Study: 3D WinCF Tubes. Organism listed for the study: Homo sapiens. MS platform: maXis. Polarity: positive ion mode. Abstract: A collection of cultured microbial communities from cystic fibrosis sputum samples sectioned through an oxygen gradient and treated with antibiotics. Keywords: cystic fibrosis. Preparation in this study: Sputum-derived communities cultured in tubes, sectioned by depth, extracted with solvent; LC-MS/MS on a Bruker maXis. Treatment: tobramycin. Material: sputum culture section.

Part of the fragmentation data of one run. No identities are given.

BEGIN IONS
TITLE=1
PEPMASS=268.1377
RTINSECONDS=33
110.0308 97
119.0322 100
121.0608 75
135.0265 301
136.0584 175
137.0429 999
138.0387 75
139.0357 72
152.0537 344
153.0609 98
END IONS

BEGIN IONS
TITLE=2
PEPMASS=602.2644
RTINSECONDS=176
183.1434 133
211.1438 335
214.1245 107
217.1117 162
342.1292 211
358.1925 999
359.1987 251
385.2084 113
509.7458 124
599.2786 139
END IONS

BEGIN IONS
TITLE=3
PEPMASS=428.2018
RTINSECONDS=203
124.9976 351
133.0424 157
144.0758 171
184.0724 999
184.1057 182
211.1131 162
226.1212 164
258.1027 166
281.1192 157
428.2073 217
END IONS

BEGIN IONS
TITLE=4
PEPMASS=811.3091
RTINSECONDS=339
134.9998 69
238.9613 35
247.7276 44
341.2089 37
353.2772 36
425.1323 999
426.1342 356
427.1369 148
428.1440 47
557.0032 38
END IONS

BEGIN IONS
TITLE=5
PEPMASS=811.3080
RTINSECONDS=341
138.0601 116
184.0682 185
186.0659 101
313.8335 135
409.1548 170
425.1351 999
426.1366 154
427.1529 151
648.0142 101
754.9536 105
END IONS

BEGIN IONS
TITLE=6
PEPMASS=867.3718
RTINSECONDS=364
453.1675 999
454.1714 278
455.1679 167
END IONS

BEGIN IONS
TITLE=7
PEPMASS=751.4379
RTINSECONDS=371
129.0985 78
184.0799 85
185.0728 82
335.2079 74
437.1935 999
438.1953 223
438.2391 74
439.2043 119
440.2014 89
578.5359 86
END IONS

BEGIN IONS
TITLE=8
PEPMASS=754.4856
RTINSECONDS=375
134.9967 74
163.0022 81
184.0720 159
225.1869 90
237.1611 78
265.2419 90
345.9959 88
437.1951 999
438.1986 129
439.1907 89
END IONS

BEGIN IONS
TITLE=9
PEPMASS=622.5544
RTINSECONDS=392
95.0783 81
98.9789 86
200.0461 88
265.2741 89
280.9263 81
322.2104 88
322.2677 999
323.2707 251
325.0176 82
452.9084 78
END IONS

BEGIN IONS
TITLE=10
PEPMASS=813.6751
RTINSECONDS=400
142.0239 128
162.0482 144
172.0296 117
184.0705 999
193.0841 111
207.9932 119
398.1588 113
467.9908 119
541.8550 113
578.7026 115
END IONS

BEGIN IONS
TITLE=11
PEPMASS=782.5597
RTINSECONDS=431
91.0321 118
125.0009 120
149.0648 157
184.0706 999
208.0076 127
339.2507 120
341.3102 146
343.2387 216
600.5051 143
724.4913 120
END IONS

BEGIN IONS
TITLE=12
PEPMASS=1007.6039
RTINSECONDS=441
184.0687 192
465.2373 173
477.2259 148
483.3194 144
504.2983 222
524.3804 230
526.2879 999
527.2876 729
528.2891 134
689.2598 155
END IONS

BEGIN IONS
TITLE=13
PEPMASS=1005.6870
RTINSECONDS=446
104.1040 208
286.2995 126
379.3663 111
524.1801 113
524.3687 999
525.3770 204
526.3699 146
546.3503 324
805.4711 119
887.5828 117
END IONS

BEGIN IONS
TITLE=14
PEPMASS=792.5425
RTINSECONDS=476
121.0623 94
151.9354 92
184.0708 999
185.0743 179
186.0839 135
493.3953 116
605.5516 125
615.4976 97
616.5016 157
789.6426 102
END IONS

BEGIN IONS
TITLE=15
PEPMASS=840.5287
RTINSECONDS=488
172.1182 153
180.0046 149
184.0698 999
185.0788 136
563.5247 151
577.5121 169
659.5927 163
780.5443 171
782.5683 149
783.2446 163
END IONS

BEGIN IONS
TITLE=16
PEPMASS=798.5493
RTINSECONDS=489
105.1029 128
146.9780 114
164.0033 103
183.9411 130
184.0705 999
185.0686 134
460.3499 103
739.4650 165
740.4701 114
756.5594 114
END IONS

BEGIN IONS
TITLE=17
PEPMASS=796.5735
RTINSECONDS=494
123.1092 130
164.0054 126
184.0689 999
346.1689 128
611.4710 126
615.4838 310
633.5063 141
659.6044 152
740.5153 152
794.5896 135
END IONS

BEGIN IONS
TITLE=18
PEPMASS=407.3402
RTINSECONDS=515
124.9947 35
151.0033 22
169.0742 38
182.0826 74
184.0699 105
195.0873 29
246.2844 26
264.2687 48
265.2710 38
407.3405 999
END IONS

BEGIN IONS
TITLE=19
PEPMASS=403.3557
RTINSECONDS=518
81.0670 538
91.0529 503
106.0703 531
148.0685 744
163.1542 469
166.0627 496
182.0789 999
184.0704 565
213.1566 634
367.3342 606
END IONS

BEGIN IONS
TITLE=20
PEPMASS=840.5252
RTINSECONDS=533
124.9923 103
184.0711 999
185.0771 142
578.5142 118
654.6016 112
655.4866 103
655.5488 115
656.4623 102
779.4853 123
782.5543 250
END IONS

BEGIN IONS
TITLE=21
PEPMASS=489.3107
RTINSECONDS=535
89.0589 93
152.0210 100
162.0617 103
184.0652 112
259.1642 94
311.1906 91
341.3006 105
423.3183 112
469.0278 93
489.3098 999
END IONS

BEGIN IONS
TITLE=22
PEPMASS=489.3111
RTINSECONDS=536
118.0064 68
120.0778 201
141.9080 60
202.0474 68
307.2129 76
348.2700 60
370.1344 67
410.9535 58
443.3307 79
489.3097 999
END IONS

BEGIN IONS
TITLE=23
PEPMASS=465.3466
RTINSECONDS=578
79.0501 157
203.0208 134
213.2442 132
222.1693 144
326.3083 204
377.2955 999
377.3589 196
378.2897 219
405.2884 601
423.3105 361
END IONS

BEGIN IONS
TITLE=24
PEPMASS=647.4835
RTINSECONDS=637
184.0699 121
264.2672 187
282.2804 108
333.2000 157
335.2222 233
507.3655 120
644.5912 88
645.4702 339
645.5816 120
647.4832 999
END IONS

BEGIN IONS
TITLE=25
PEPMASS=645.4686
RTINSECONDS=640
133.0770 187
264.2664 151
283.2668 151
333.2029 147
335.2173 149
383.3258 151
389.2999 121
392.2511 170
643.8008 132
645.4706 999
END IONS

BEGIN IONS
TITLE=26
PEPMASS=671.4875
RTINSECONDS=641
109.0987 84
119.0825 82
171.0983 71
295.2134 101
312.2944 89
333.2023 143
389.2280 92
391.2519 75
667.5921 96
671.4866 999
END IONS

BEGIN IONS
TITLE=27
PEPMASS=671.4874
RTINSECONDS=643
87.0411 57
233.1959 65
294.2107 71
333.1981 182
335.2132 104
340.2935 115
389.2252 85
391.2497 76
669.4545 72
671.4877 999
END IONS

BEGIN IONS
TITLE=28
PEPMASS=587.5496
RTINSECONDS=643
114.0796 66
135.1195 69
147.1143 69
157.0880 85
283.2648 68
314.2614 68
320.8681 64
543.3613 61
569.5417 64
587.5525 999
END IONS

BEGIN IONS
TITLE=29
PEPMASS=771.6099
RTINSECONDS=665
120.0654 154
182.1512 144
184.0712 999
185.0712 194
489.3528 148
599.5062 146
627.5381 212
628.5414 273
769.6843 152
771.6078 659
END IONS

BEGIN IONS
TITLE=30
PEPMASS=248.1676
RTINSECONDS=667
48.9498 108
83.0516 146
84.0420 182
95.0803 153
121.0755 126
124.0843 999
131.1121 153
144.0570 115
162.1050 144
172.1002 144
END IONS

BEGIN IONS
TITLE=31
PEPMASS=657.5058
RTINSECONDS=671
242.2894 199
341.3055 237
499.4368 225
572.5618 182
588.5298 294
589.4761 208
590.5257 231
654.4705 185
655.4846 852
657.5070 999
END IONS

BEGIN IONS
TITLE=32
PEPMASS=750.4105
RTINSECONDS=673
147.1105 147
184.0697 364
270.2221 131
439.3770 143
605.5483 187
606.5551 143
709.3812 999
710.3770 885
711.3804 393
712.3803 259
END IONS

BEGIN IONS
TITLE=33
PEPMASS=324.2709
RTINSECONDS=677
78.0372 93
99.0086 103
101.0028 105
112.0181 308
186.2218 82
195.0955 88
196.1103 81
281.1471 84
294.7985 98
324.2702 999
END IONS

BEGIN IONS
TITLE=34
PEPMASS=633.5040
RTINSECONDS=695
80.9473 139
119.0757 151
151.1132 124
217.1958 118
249.1065 145
318.2264 124
319.2258 186
630.4638 153
631.4897 999
633.5132 544
END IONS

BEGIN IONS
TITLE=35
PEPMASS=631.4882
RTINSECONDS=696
176.0581 136
202.0471 155
221.2216 149
277.2098 262
293.2087 141
317.2018 191
319.2170 136
629.3726 243
629.4696 252
631.4835 999
END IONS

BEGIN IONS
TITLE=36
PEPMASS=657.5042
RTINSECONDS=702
163.1390 206
185.1158 200
201.1073 260
210.1259 166
261.1617 186
269.2516 180
337.2667 235
339.2798 229
655.4895 212
657.4988 999
END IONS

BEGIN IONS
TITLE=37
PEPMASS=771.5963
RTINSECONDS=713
145.0971 142
148.1203 165
184.0699 999
187.1479 136
203.1288 134
341.3076 149
439.3396 138
627.5339 252
628.5377 171
633.5775 147
END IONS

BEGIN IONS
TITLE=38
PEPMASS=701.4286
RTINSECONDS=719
97.0971 147
124.9913 147
174.0300 153
184.0723 784
355.0683 129
359.3334 129
631.4803 171
633.5254 135
645.3622 999
646.3708 546
END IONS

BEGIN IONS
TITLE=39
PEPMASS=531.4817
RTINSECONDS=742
130.1511 131
132.9821 145
162.0469 136
197.0883 134
229.9522 147
352.0609 129
529.3493 156
529.4019 145
529.5535 294
531.4854 999
END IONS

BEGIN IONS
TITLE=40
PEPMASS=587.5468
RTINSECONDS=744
123.0814 131
164.0095 116
227.9528 120
253.1303 151
316.1991 140
363.8338 120
386.0766 116
585.5397 190
585.6030 203
587.5455 999
END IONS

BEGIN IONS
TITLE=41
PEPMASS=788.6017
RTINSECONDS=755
161.0685 99
184.0706 999
185.0698 99
492.3694 153
534.3979 95
784.5767 97
785.5806 248
785.7063 112
786.5948 214
788.5938 150
END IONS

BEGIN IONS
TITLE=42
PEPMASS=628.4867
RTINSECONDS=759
99.0756 103
134.0876 89
177.1116 78
215.1288 83
268.2801 86
314.2768 78
558.0209 91
560.4943 999
561.5002 446
562.5060 84
END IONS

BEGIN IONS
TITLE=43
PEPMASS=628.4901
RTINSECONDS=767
190.0558 148
229.1397 179
230.8974 179
235.1245 209
275.2126 156
313.0079 176
313.1662 229
544.3643 151
559.6600 142
560.4974 999
END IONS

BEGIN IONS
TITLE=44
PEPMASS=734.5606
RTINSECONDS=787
120.9590 140
164.0047 130
184.0692 999
279.2284 85
307.0409 80
313.2725 107
591.5138 94
591.5684 113
597.4767 105
695.4588 116
END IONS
